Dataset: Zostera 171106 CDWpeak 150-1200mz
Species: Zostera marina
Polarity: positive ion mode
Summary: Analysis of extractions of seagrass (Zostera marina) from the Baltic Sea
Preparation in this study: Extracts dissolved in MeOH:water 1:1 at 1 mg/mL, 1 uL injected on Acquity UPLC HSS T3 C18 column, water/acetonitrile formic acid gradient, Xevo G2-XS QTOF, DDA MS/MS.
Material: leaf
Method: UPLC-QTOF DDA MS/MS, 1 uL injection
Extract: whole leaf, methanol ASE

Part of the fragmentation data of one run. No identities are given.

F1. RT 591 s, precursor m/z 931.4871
```text
283.2536[44]
283.2766[30]
309.2895[9]
311.2874[100]
311.3015[84]
353.2317[12]
468.2657[11]
469.2919[18]
569.9088[8]
593.2888[8]
608.4565[9]
622.5103[11]
642.6113[9]
648.1256[8]
653.3112[28]
653.3425[9]
654.3226[13]
657.3940[8]
681.3380[82]
681.3654[39]
681.3932[17]
682.3443[19]
682.3924[8]
683.3433[14]
736.4345[7]
769.5145[31]
820.9694[7]
888.4858[7]
```

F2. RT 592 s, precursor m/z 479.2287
```text
170.0467[30]
172.1291[41]
181.1056[32]
184.1193[38]
195.0843[66]
197.1291[37]
201.1227[55]
213.1349[38]
219.1333[29]
221.1289[38]
223.1431[37]
225.1664[30]
232.2716[32]
247.1474[32]
268.1768[34]
294.8890[41]
312.2177[100]
313.2083[29]
343.1564[44]
348.2466[40]
421.3391[30]
433.2754[29]
437.1790[30]
437.2790[38]
437.3040[30]
437.3731[37]
439.3275[50]
441.3510[29]
```

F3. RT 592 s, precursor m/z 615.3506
```text
159.1146[91]
165.0840[96]
166.0947[96]
181.1175[62]
186.1411[87]
190.1348[74]
195.1408[68]
201.1289[74]
203.1457[91]
208.1452[57]
222.1556[51]
234.1228[49]
240.1950[64]
246.1565[64]
249.1660[64]
266.1767[57]
281.2979[72]
285.1801[77]
289.1760[51]
313.2227[55]
431.2645[55]
435.2440[100]
481.3034[55]
520.3596[55]
527.3764[64]
547.4041[89]
547.4209[85]
573.5141[51]
```

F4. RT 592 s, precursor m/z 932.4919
```text
235.1268[8]
283.2668[100]
284.2658[34]
305.3031[8]
311.2852[78]
311.3017[86]
311.3160[17]
312.2937[30]
351.1341[8]
405.1337[8]
406.1408[9]
433.2779[12]
461.3867[11]
491.2665[12]
519.3015[12]
524.7041[8]
625.3170[16]
645.5219[8]
653.3258[12]
654.3009[10]
677.5196[8]
681.3204[28]
681.3478[63]
682.3432[21]
682.7707[11]
684.0663[8]
769.4659[8]
770.5056[20]
```

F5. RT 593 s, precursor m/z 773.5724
```text
154.0164[39]
163.0760[41]
177.1067[71]
179.0601[51]
274.9572[51]
292.8857[43]
353.1960[43]
358.7530[51]
371.1761[76]
373.2094[43]
467.3681[47]
473.3758[43]
489.3643[84]
490.3501[43]
490.4237[78]
516.7529[41]
517.3940[90]
559.4351[53]
587.5004[63]
602.5161[57]
602.5469[100]
615.5312[39]
621.5248[51]
634.3904[53]
638.1641[49]
690.4544[41]
705.4976[43]
738.5302[43]
```

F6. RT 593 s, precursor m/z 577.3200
```text
153.0491[5]
205.1950[5]
221.9659[6]
271.1520[7]
299.1402[8]
312.2102[5]
315.2006[12]
321.1343[29]
322.1198[9]
322.1477[8]
327.2130[6]
349.1753[8]
353.1819[6]
423.2366[5]
425.3282[10]
426.3307[6]
438.7271[12]
446.9741[7]
447.2844[10]
447.3116[100]
448.2515[5]
448.3008[6]
448.3178[5]
452.7468[9]
497.5198[5]
503.2396[7]
542.3444[6]
552.7877[7]
```

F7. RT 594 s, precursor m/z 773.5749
```text
155.1117[33]
181.0845[31]
195.0992[36]
209.1117[45]
223.1238[24]
239.2448[22]
339.1612[22]
341.9020[21]
380.9398[20]
443.6967[27]
458.3668[24]
461.3203[30]
489.3721[35]
490.3501[21]
491.3892[21]
491.7127[21]
517.3585[24]
517.3937[60]
518.3879[46]
518.4078[25]
545.5326[24]
579.5461[23]
598.9668[27]
601.4949[23]
601.5278[100]
603.5406[55]
616.5077[21]
700.7897[27]
```

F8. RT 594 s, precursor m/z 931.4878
```text
163.1483[5]
283.2580[26]
283.2678[30]
293.2052[6]
311.2924[100]
311.3067[38]
321.1671[9]
333.2034[7]
405.1331[5]
470.9580[5]
491.2623[5]
519.2930[10]
519.3156[17]
519.8097[6]
530.1882[5]
564.8568[6]
565.2461[5]
591.4045[5]
619.4324[6]
653.3056[11]
653.3380[28]
654.3243[5]
681.3517[56]
682.3632[8]
717.8369[5]
770.4647[9]
814.7009[5]
894.7098[5]
```

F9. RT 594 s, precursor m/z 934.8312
```text
283.2588[23]
283.2689[54]
284.2603[5]
284.2693[11]
311.2959[100]
312.2952[9]
312.3079[7]
313.3005[3]
314.2683[3]
337.2283[3]
393.2606[3]
490.3232[3]
505.3562[2]
673.5217[2]
692.5115[3]
715.5418[2]
773.7042[2]
```

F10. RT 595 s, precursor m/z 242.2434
```text
160.9412[68]
162.8993[75]
201.9769[64]
202.2196[71]
202.9844[100]
226.1659[86]
```

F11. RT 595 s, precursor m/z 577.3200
```text
153.0929[18]
158.1052[38]
178.0762[28]
205.0836[22]
208.1468[35]
225.2267[18]
235.0981[23]
235.1330[34]
273.1729[77]
294.1799[18]
303.6814[23]
313.2673[20]
321.1429[22]
327.2287[29]
363.2511[25]
377.2621[34]
384.2809[21]
425.3296[34]
426.3365[22]
447.3055[100]
448.3176[70]
469.0144[19]
479.3698[20]
489.3358[37]
507.3348[66]
535.4137[22]
575.2787[26]
577.3212[36]
```

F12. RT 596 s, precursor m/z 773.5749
```text
195.0968[100]
224.1374[29]
239.1148[12]
239.2354[16]
321.2363[13]
323.1810[14]
437.3134[14]
446.3362[15]
467.3769[28]
467.4056[31]
489.3732[47]
490.3697[14]
517.3918[35]
518.3808[23]
525.3623[13]
532.4136[18]
546.9055[13]
549.1365[19]
559.5240[16]
579.5226[35]
580.5661[47]
601.5278[23]
621.4574[13]
626.8549[16]
673.4349[13]
704.5632[13]
704.5983[20]
755.6487[13]
```

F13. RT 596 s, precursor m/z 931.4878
```text
156.0480[7]
283.2605[73]
309.2855[9]
311.2953[100]
335.1619[5]
347.0863[15]
403.1670[5]
482.1611[7]
491.1996[5]
509.3859[6]
516.9764[6]
519.2807[11]
519.3165[6]
555.6025[5]
566.2602[6]
571.9971[6]
575.1693[9]
591.4031[5]
608.4653[7]
620.4998[8]
637.5903[8]
653.3219[13]
654.2994[8]
681.3249[5]
681.3563[38]
682.3691[23]
770.4957[6]
894.7020[11]
```

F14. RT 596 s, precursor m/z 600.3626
```text
151.0697[8]
155.1021[10]
157.1024[12]
161.1304[10]
165.0873[9]
165.0932[16]
166.0919[12]
167.1462[9]
171.1156[10]
173.1008[8]
183.1160[11]
185.1409[14]
203.1438[18]
211.1495[12]
212.1541[11]
221.1515[100]
221.1619[17]
235.1725[16]
247.1661[9]
247.1756[25]
248.1658[13]
249.1612[9]
260.1879[19]
287.2080[11]
299.1870[10]
311.1980[11]
323.1622[11]
505.3492[9]
```

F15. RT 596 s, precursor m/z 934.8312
```text
283.2657[41]
284.2658[11]
285.2589[3]
311.2976[100]
312.2951[10]
337.1744[6]
675.4819[3]
879.4645[2]
```

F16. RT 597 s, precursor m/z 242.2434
```text
170.1050[41]
174.0096[43]
184.1234[82]
186.2182[70]
223.2200[100]
```

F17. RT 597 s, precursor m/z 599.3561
```text
157.0986[31]
159.1234[12]
163.1039[13]
165.0876[63]
165.0983[34]
171.1197[35]
185.1330[21]
198.1535[12]
203.1493[20]
204.1873[13]
221.1435[25]
221.1569[100]
222.1631[34]
223.1574[15]
233.1628[12]
247.1673[19]
265.1627[12]
287.1948[13]
311.1976[19]
313.2234[12]
314.2147[13]
325.2232[12]
339.2266[13]
365.2481[14]
393.2891[15]
413.2844[22]
427.2939[43]
519.3404[21]
```

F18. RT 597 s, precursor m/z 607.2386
```text
283.2619[6]
426.3440[5]
459.2339[5]
464.4247[3]
473.2437[5]
543.5842[4]
547.2723[100]
547.5246[3]
548.2689[30]
548.2918[14]
549.2836[10]
550.8509[3]
556.3790[3]
567.8960[5]
576.2766[6]
578.2578[4]
589.4109[4]
```

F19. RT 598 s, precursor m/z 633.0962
```text
171.0789[48]
174.1283[55]
181.1258[45]
192.0911[74]
206.0798[50]
207.1250[79]
225.1244[50]
251.0892[45]
266.2495[45]
269.0603[100]
272.1552[48]
309.2759[57]
321.1714[48]
327.3443[57]
366.2457[50]
428.2818[69]
433.2602[48]
448.4178[86]
462.3157[50]
503.4164[71]
505.3187[60]
531.4183[48]
576.3463[60]
588.3773[91]
590.3323[48]
592.4612[48]
599.4199[52]
603.3905[74]
```

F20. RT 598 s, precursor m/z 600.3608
```text
161.0909[4]
161.1274[6]
163.1031[4]
163.1124[10]
165.0917[54]
167.1019[12]
171.1191[11]
173.0959[7]
173.1353[8]
181.1207[9]
189.1258[9]
203.1433[14]
204.1467[9]
221.1532[100]
222.1559[13]
229.1601[4]
233.1580[5]
247.1700[17]
274.1859[4]
285.1892[4]
287.2076[9]
299.1971[6]
325.2164[4]
366.2467[5]
391.2579[8]
414.2950[4]
427.2774[13]
520.3224[5]
```

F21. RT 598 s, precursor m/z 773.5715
```text
155.1090[33]
163.9433[41]
195.0732[100]
211.0867[92]
252.1075[83]
294.2199[32]
299.2607[37]
378.2339[33]
430.3616[52]
434.8109[33]
449.3781[33]
468.4107[33]
490.3501[30]
490.3712[37]
500.3032[38]
508.3298[30]
518.3785[29]
531.4072[33]
532.4182[35]
560.4482[33]
571.4323[52]
601.4720[48]
615.5396[33]
628.2645[33]
651.3885[37]
655.4470[38]
713.5197[73]
748.5583[30]
```

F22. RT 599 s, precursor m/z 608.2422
```text
547.2723[100]
548.2766[29]
549.2831[3]
```

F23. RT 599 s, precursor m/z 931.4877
```text
160.1295[5]
224.1044[6]
266.1270[5]
283.2552[19]
283.2676[20]
283.2771[5]
311.2943[100]
368.2552[4]
408.2790[4]
491.2787[5]
492.2951[4]
519.2903[4]
588.4823[5]
596.6741[7]
653.3498[17]
655.3648[7]
656.3417[4]
661.5348[5]
681.3170[8]
681.3453[14]
681.3715[15]
682.3347[4]
682.3937[4]
710.6573[6]
836.6733[4]
869.5320[7]
895.7267[4]
931.4973[9]
```

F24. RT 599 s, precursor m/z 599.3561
```text
151.0749[3]
157.0988[3]
161.1282[2]
163.1067[4]
165.0902[41]
171.1194[3]
181.1252[3]
183.1167[8]
185.1323[5]
189.1261[4]
195.1141[3]
203.1418[14]
204.1503[3]
209.1358[4]
211.1419[4]
221.1533[100]
222.1575[10]
233.1436[3]
247.1704[21]
287.1989[12]
299.2035[4]
327.2378[3]
365.2480[4]
391.2683[6]
413.2690[3]
427.2887[8]
428.2854[2]
519.3448[3]
```

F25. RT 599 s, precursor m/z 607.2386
```text
547.2733[100]
548.2664[14]
548.2910[10]
549.2815[5]
575.2732[4]
```

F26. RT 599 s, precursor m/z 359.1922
```text
241.2074[100]
319.0708[72]
345.3242[81]
```

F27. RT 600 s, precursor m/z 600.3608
```text
161.1331[6]
163.1117[8]
165.0907[45]
166.0937[4]
171.1163[5]
181.1161[3]
181.1268[4]
183.1072[6]
203.1429[23]
221.1530[100]
222.1575[10]
222.1667[5]
223.1523[7]
229.1653[4]
233.1473[3]
247.1670[16]
247.1784[12]
248.1690[4]
287.1992[4]
287.2090[4]
288.2028[5]
299.1940[7]
299.2040[5]
313.2179[5]
365.2488[4]
391.2566[7]
427.2824[4]
520.3712[5]
```

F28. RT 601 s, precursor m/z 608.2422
```text
247.1538[13]
282.2818[11]
283.2467[13]
283.2615[17]
284.2690[17]
295.1196[16]
323.1853[11]
328.3195[20]
345.1792[12]
369.2093[15]
390.2699[22]
403.7956[16]
417.3658[11]
435.0618[14]
459.2376[18]
467.9718[10]
515.2548[14]
518.3289[10]
535.3651[10]
547.2357[11]
547.2593[14]
547.2861[100]
548.2995[38]
549.2725[15]
550.0970[12]
566.3384[12]
574.5083[11]
579.4749[15]
```

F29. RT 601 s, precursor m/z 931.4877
```text
245.2242[6]
283.2643[78]
285.2852[9]
309.1276[6]
311.2853[68]
311.3007[100]
405.1468[6]
488.1663[6]
493.3185[9]
516.3852[7]
519.3049[7]
566.2427[13]
566.2586[7]
567.2803[7]
653.3123[6]
653.3408[16]
654.3157[12]
655.3403[8]
656.4595[8]
663.3299[8]
681.3273[37]
681.3715[24]
770.5276[7]
771.5338[6]
772.5214[10]
818.3014[6]
846.8010[8]
894.7105[8]
```

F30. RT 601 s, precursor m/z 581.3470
```text
157.1006[11]
159.1155[7]
163.1124[6]
165.0878[11]
171.1174[9]
173.1346[8]
175.1473[14]
181.1211[5]
183.1172[12]
185.1349[5]
197.1266[6]
197.1368[5]
203.1407[9]
209.1303[8]
220.1317[5]
221.1541[35]
223.1540[6]
249.1680[5]
265.2025[5]
287.1979[9]
299.1976[5]
385.2829[7]
425.3003[6]
425.3152[6]
491.3519[100]
492.3505[16]
492.3702[5]
504.3655[11]
```
